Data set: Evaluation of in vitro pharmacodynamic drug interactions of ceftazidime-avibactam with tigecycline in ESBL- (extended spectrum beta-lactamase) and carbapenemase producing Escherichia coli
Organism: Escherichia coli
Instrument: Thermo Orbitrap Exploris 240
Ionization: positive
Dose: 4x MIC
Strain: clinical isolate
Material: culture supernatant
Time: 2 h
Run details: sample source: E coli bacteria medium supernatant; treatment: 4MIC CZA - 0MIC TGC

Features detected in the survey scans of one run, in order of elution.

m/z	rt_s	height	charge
516.7440	502	5.2e5	-
305.1080	503	3.2e6	1
430.6963	503	1.1e6	-
256.8205	503	9.8e5	-
324.8078	503	8.4e5	-
254.8235	503	8.2e5	-
382.7665	503	7.5e5	-
440.7250	503	7.4e5	-
442.7221	503	6.5e5	-
312.7820	503	6.3e5	-
520.7379	503	5.9e5	-
258.8176	503	5.2e5	-
314.7790	503	1.0e6	-
432.6933	503	9.9e5	-
196.8649	503	9.1e5	-
198.8620	503	8.3e5	-
363.0667	503	7.7e5	-
316.7760	503	6.8e5	-
434.6903	503	5.2e5	-
122.0810	505	6.5e6	-
86.0962	505	5.0e6	-
230.1497	505	3.3e6	1
166.0860	507	4.4e6	-
242.1497	507	8.3e5	-
435.2710	507	7.0e5	1
70.0650	508	4.6e6	-
164.9203	508	1.4e6	-
86.0963	509	5.8e6	-
72.0806	509	4.5e6	-
263.0976	509	1.5e6	-
313.1244	509	1.2e6	1
352.1534	509	7.4e5	1
247.1082	509	5.6e5	-
374.1354	509	5.4e5	1
320.1189	510	8.5e5	1
261.0456	510	8.2e5	-
118.0861	511	6.2e6	-
344.1812	511	1.1e6	1
219.0714	511	9.2e5	-
401.1768	511	9.1e5	1
142.9383	511	6.8e5	-
166.0860	512	5.5e6	-
298.1369	512	2.9e6	1
379.1949	512	2.2e6	1
129.1021	512	6.1e5	-
276.1550	513	3.2e6	1
403.1754	513	1.3e6	1
173.1282	513	1.1e6	-
226.1548	513	5.8e5	-
194.1021	513	5.8e5	-
291.0924	513	5.3e5	-
364.1976	513	5.3e5	1
283.1260	514	3.0e6	1
201.1232	514	1.2e6	1
351.1659	514	8.9e5	1
72.0806	517	5.2e6	-
289.0904	517	1.2e6	1
317.1103	518	1.2e6	1
458.3331	518	7.1e5	1
317.1815	518	6.8e5	-
166.0860	519	6.6e6	-
414.1979	519	1.4e6	1
547.1057	519	6.8e5	1
436.1797	519	5.2e5	1
275.2073	520	2.9e6	-
132.0653	520	2.3e6	-
277.1179	520	6.4e5	-
209.0893	520	6.3e5	-
401.2866	522	4.1e6	1
120.0806	522	1.9e6	-
459.2554	522	1.0e6	1
559.2955	523	7.6e5	1
271.1646	523	5.4e5	1
269.1728	523	5.3e5	-
269.1679	524	1.5e6	-
133.0315	524	1.2e6	-
133.1050	524	9.6e5	-
445.2288	524	8.4e5	1
110.0703	524	5.9e5	-
233.1493	524	5.7e5	-
166.0860	525	6.7e6	-
72.0806	525	6.5e6	-
237.0901	525	4.8e6	1
150.0581	525	4.3e6	1
447.2443	525	8.0e5	1
227.6547	525	6.5e5	-
104.0527	525	5.2e5	-
223.1550	526	5.8e5	-
604.2691	526	5.6e5	-
270.1576	527	2.3e6	-
276.1371	527	9.9e5	-
391.2370	527	7.4e5	1
388.1952	527	5.5e5	-
364.1611	527	1.8e6	1
268.1266	527	1.3e6	1
346.1967	527	8.7e5	1
246.1444	527	8.3e5	-
132.0765	528	4.9e6	-
117.0737	528	2.2e6	-
424.2074	528	9.0e5	1
